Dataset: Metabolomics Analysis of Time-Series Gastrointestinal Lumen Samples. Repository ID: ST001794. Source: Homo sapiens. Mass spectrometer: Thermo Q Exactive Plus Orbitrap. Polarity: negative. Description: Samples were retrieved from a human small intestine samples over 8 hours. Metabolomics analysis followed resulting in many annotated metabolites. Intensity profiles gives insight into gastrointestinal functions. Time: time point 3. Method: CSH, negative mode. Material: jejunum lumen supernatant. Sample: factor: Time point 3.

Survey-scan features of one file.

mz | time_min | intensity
203.0315 | 12.28 | 1.1e5
212.0477 | 12.30 | 1.4e5
212.1346 | 12.31 | 4.9e5
213.0192 | 12.31 | 1.5e5
215.0808 | 12.31 | 1.2e5
129.0906 | 12.31 | 3.6e5
185.1537 | 12.31 | 1.1e5
232.1695 | 12.32 | 1.5e5
137.0341 | 12.33 | 1.6e5
274.1804 | 12.34 | 2.5e5
435.3397 | 12.34 | 1.7e5
304.2095 | 12.34 | 1.1e5
118.0283 | 12.34 | 2.6e5
265.1470 | 12.34 | 1.7e5
242.1751 | 12.34 | 1.3e5
137.0260 | 12.35 | 1.5e5
200.1277 | 12.37 | 1.0e5
157.1219 | 12.38 | 8.8e5
198.0465 | 12.38 | 1.1e5
146.9644 | 12.38 | 1.0e5
214.0800 | 12.38 | 8.1e5
1025.9616 | 12.38 | 5.3e5
352.2119 | 12.38 | 2.0e5
143.0698 | 12.38 | 1.6e5
141.0089 | 12.38 | 1.6e5
185.1168 | 12.38 | 1.1e5
334.1058 | 12.38 | 9.9e4
256.2353 | 12.39 | 4.8e5
151.0386 | 12.39 | 2.1e5
199.1692 | 12.39 | 1.9e5
213.0143 | 12.39 | 1.7e5
184.0965 | 12.39 | 1.5e5
328.1674 | 12.40 | 1.6e5
297.2425 | 12.40 | 1.6e5
232.9746 | 12.40 | 1.1e5
158.1253 | 12.40 | 1.1e5
181.0525 | 12.41 | 1.4e5
372.2745 | 12.41 | 2.3e5
435.3301 | 12.41 | 1.5e5
345.0145 | 12.41 | 1.1e5
211.0621 | 12.41 | 1.1e5
292.1909 | 12.41 | 1.1e5
409.3045 | 12.41 | 8.8e4
225.1096 | 12.42 | 2.5e5
465.3248 | 12.42 | 1.7e5
410.2926 | 12.42 | 1.6e5
425.3373 | 12.42 | 1.5e5
119.9454 | 12.42 | 1.4e5
339.1989 | 12.42 | 1.3e5
240.1596 | 12.42 | 1.2e5
186.1124 | 12.43 | 6.1e5
242.1751 | 12.43 | 1.3e5
226.1438 | 12.43 | 9.4e4
212.0960 | 12.44 | 2.4e5
212.0485 | 12.44 | 2.0e5
123.0106 | 12.45 | 2.0e5
196.0238 | 12.45 | 1.9e5
138.0181 | 12.45 | 1.7e5
221.1535 | 12.45 | 1.6e5
213.9252 | 12.45 | 1.3e5
116.9709 | 12.46 | 5.5e5
159.1012 | 12.46 | 4.1e5
160.0964 | 12.46 | 1.4e5
115.0749 | 12.46 | 1.4e5
394.2619 | 12.46 | 1.0e5
143.9899 | 12.47 | 1.7e5
203.0314 | 12.47 | 1.2e5
213.1325 | 12.48 | 1.2e5
215.0807 | 12.48 | 1.1e5
204.9394 | 12.49 | 1.2e5
157.0142 | 12.49 | 1.1e5
207.1377 | 12.50 | 1.0e5
409.2901 | 12.51 | 5.4e5
172.0965 | 12.51 | 2.8e5
348.2301 | 12.51 | 1.3e5
171.1013 | 12.52 | 3.7e5
356.2797 | 12.52 | 2.9e5
294.1785 | 12.52 | 2.8e5
290.1753 | 12.52 | 1.7e5
174.1121 | 12.52 | 1.5e5
132.0551 | 12.52 | 1.3e5
262.0665 | 12.52 | 1.1e5
129.0541 | 12.53 | 2.5e5
135.0343 | 12.53 | 2.2e5
240.9824 | 12.53 | 1.3e5
116.9709 | 12.54 | 6.1e5
214.0799 | 12.55 | 7.6e5
406.9235 | 12.55 | 1.3e5
265.9459 | 12.55 | 1.3e5
126.0909 | 12.55 | 3.9e5
118.9680 | 12.55 | 2.7e5
211.2263 | 12.55 | 1.8e5
144.1096 | 12.55 | 1.6e5
375.1778 | 12.55 | 1.5e5
233.1538 | 12.55 | 1.3e5
297.2425 | 12.55 | 1.2e5
441.2801 | 12.55 | 1.2e5
345.0144 | 12.55 | 1.1e5
135.0436 | 12.55 | 1.1e5
213.1351 | 12.56 | 1.5e5
121.0279 | 12.57 | 3.9e5
411.2868 | 12.57 | 1.7e5
357.2824 | 12.57 | 1.5e5
187.0961 | 12.57 | 1.0e5
326.9176 | 12.57 | 1.0e5
157.0855 | 12.58 | 3.3e5
212.0959 | 12.58 | 2.3e5
236.1041 | 12.58 | 1.2e5
309.1702 | 12.58 | 1.1e5
123.0072 | 12.58 | 1.1e5
354.2639 | 12.58 | 1.1e5
198.1121 | 12.58 | 9.5e4
417.3042 | 12.58 | 9.0e4
263.9491 | 12.58 | 3.5e5
241.0186 | 12.59 | 2.0e5
137.0260 | 12.60 | 1.7e5
465.3246 | 12.60 | 1.7e5
537.0149 | 12.60 | 1.0e5
198.9743 | 12.61 | 1.6e5
215.0811 | 12.61 | 9.6e4
322.9660 | 12.61 | 9.5e4
245.9827 | 12.62 | 1.5e5
268.1158 | 12.62 | 1.4e5
241.1056 | 12.62 | 1.4e5
212.1336 | 12.63 | 8.4e5
131.0698 | 12.63 | 1.8e5
294.9860 | 12.63 | 1.2e5
391.2731 | 12.63 | 1.2e5
370.2586 | 12.63 | 1.2e5
254.1001 | 12.63 | 1.1e5
435.3294 | 12.63 | 7.4e4
226.0896 | 12.64 | 5.1e5
280.9776 | 12.64 | 3.9e5
458.9404 | 12.64 | 1.3e5
282.9748 | 12.64 | 1.3e5
324.9206 | 12.64 | 1.1e5
338.9363 | 12.65 | 1.2e5
334.9494 | 12.65 | 2.6e5
285.9990 | 12.65 | 1.6e5
134.0457 | 12.66 | 3.9e5
216.9329 | 12.66 | 1.2e5
320.9336 | 12.67 | 1.2e5
211.9282 | 12.68 | 3.7e5
220.0191 | 12.68 | 3.5e5
420.3217 | 12.68 | 3.3e5
183.0318 | 12.68 | 3.1e5
416.9526 | 12.68 | 2.3e5
286.0354 | 12.68 | 2.0e5
240.1051 | 12.68 | 1.9e5
369.9961 | 12.68 | 1.5e5
370.0326 | 12.68 | 1.4e5
225.0791 | 12.68 | 1.2e5
222.0161 | 12.68 | 1.1e5
209.0658 | 12.68 | 1.0e5
173.1169 | 12.68 | 3.5e5
145.0855 | 12.68 | 3.4e5
136.9897 | 12.68 | 2.8e5
215.0033 | 12.68 | 2.5e5
273.9780 | 12.68 | 2.4e5
240.9775 | 12.68 | 2.3e5
226.0534 | 12.68 | 1.4e5
346.0656 | 12.68 | 1.3e5
252.9463 | 12.68 | 1.2e5
402.9369 | 12.68 | 1.2e5
348.9648 | 12.69 | 4.1e5
158.9376 | 12.69 | 3.9e5
266.9623 | 12.69 | 2.2e5
350.9618 | 12.69 | 1.5e5
300.1257 | 12.69 | 1.1e5
185.0415 | 12.69 | 1.1e5
262.9753 | 12.70 | 8.2e5
494.9684 | 12.70 | 7.1e5
576.9716 | 12.70 | 6.8e5
412.9655 | 12.70 | 5.0e5
330.9624 | 12.70 | 4.3e5
430.9678 | 12.70 | 4.3e5
321.0170 | 12.70 | 4.0e5
567.0258 | 12.70 | 3.8e5
272.0952 | 12.70 | 3.8e5
269.0875 | 12.70 | 3.6e5
389.0049 | 12.70 | 3.5e5
366.9926 | 12.70 | 3.3e5
171.0262 | 12.70 | 3.3e5
170.0058 | 12.70 | 3.1e5
202.9861 | 12.70 | 3.0e5
512.9707 | 12.70 | 2.5e5
142.9946 | 12.70 | 2.4e5
154.9948 | 12.70 | 2.1e5
364.9775 | 12.70 | 1.9e5
302.0875 | 12.70 | 1.6e5
258.0791 | 12.70 | 1.5e5
284.9894 | 12.70 | 1.5e5
381.0081 | 12.71 | 8.5e5
316.1031 | 12.71 | 8.1e5
298.1290 | 12.71 | 7.1e5
463.0109 | 12.71 | 6.6e5
362.9807 | 12.71 | 5.9e5
194.9874 | 12.71 | 5.9e5
480.9866 | 12.71 | 5.5e5
403.0197 | 12.71 | 5.5e5
661.0056 | 12.71 | 4.7e5
444.9835 | 12.71 | 4.6e5
497.0006 | 12.71 | 3.6e5
564.9870 | 12.71 | 3.3e5
646.9904 | 12.71 | 3.1e5
495.0049 | 12.71 | 7.3e5
577.0079 | 12.71 | 7.3e5
579.0037 | 12.71 | 7.1e5
593.0191 | 12.71 | 6.8e5
511.0157 | 12.71 | 5.6e5
263.0117 | 12.71 | 5.6e5
591.0235 | 12.71 | 5.6e5
675.0223 | 12.71 | 4.8e5
256.0821 | 12.71 | 4.5e5
398.9834 | 12.71 | 4.0e5
574.9922 | 12.71 | 3.9e5
656.9955 | 12.71 | 3.7e5
560.9759 | 12.71 | 3.5e5
181.0080 | 12.71 | 3.3e5
248.9962 | 12.71 | 1.6e5
140.5551 | 12.71 | 1.4e5
429.0134 | 12.71 | 1.1e5
318.9732 | 12.71 | 1.1e5
156.9796 | 12.72 | 8.4e5
236.9703 | 12.72 | 5.0e5
482.9836 | 12.72 | 2.9e5
478.9732 | 12.72 | 2.3e5
344.1347 | 12.73 | 4.9e5
135.0343 | 12.73 | 2.9e5
116.9193 | 12.73 | 1.8e5
262.0202 | 12.73 | 1.8e5
347.0102 | 12.73 | 1.6e5
114.9347 | 12.74 | 3.2e5
186.0384 | 12.74 | 1.6e5
240.1050 | 12.74 | 1.5e5
171.1377 | 12.74 | 1.3e5
211.2260 | 12.75 | 2.6e5
123.9005 | 12.75 | 1.8e5
213.1339 | 12.75 | 1.5e5
135.0343 | 12.77 | 2.4e5
143.9899 | 12.77 | 2.2e5
116.9329 | 12.77 | 2.0e5
212.1006 | 12.77 | 1.9e5
410.9864 | 12.77 | 1.5e5
396.9706 | 12.77 | 1.2e5
411.0224 | 12.77 | 1.1e5
159.9849 | 12.77 | 9.7e4
264.0157 | 12.78 | 1.2e5
144.0263 | 12.78 | 1.0e5
198.8959 | 12.79 | 1.9e5
146.9644 | 12.79 | 6.5e5
157.9693 | 12.79 | 2.0e5
148.1117 | 12.79 | 1.4e5
243.9524 | 12.81 | 1.4e5
328.9834 | 12.83 | 1.3e5
220.9911 | 12.83 | 1.2e5
199.1695 | 12.86 | 8.7e4
215.0812 | 12.86 | 8.9e4
114.9347 | 12.89 | 1.7e5
179.9432 | 12.89 | 1.4e5
141.0473 | 12.89 | 1.3e5
135.0341 | 12.90 | 2.1e5
212.1337 | 12.92 | 8.5e5
139.0055 | 12.92 | 1.6e5
211.2265 | 12.93 | 1.7e5
149.9777 | 12.93 | 9.5e4
114.9347 | 12.95 | 1.6e5
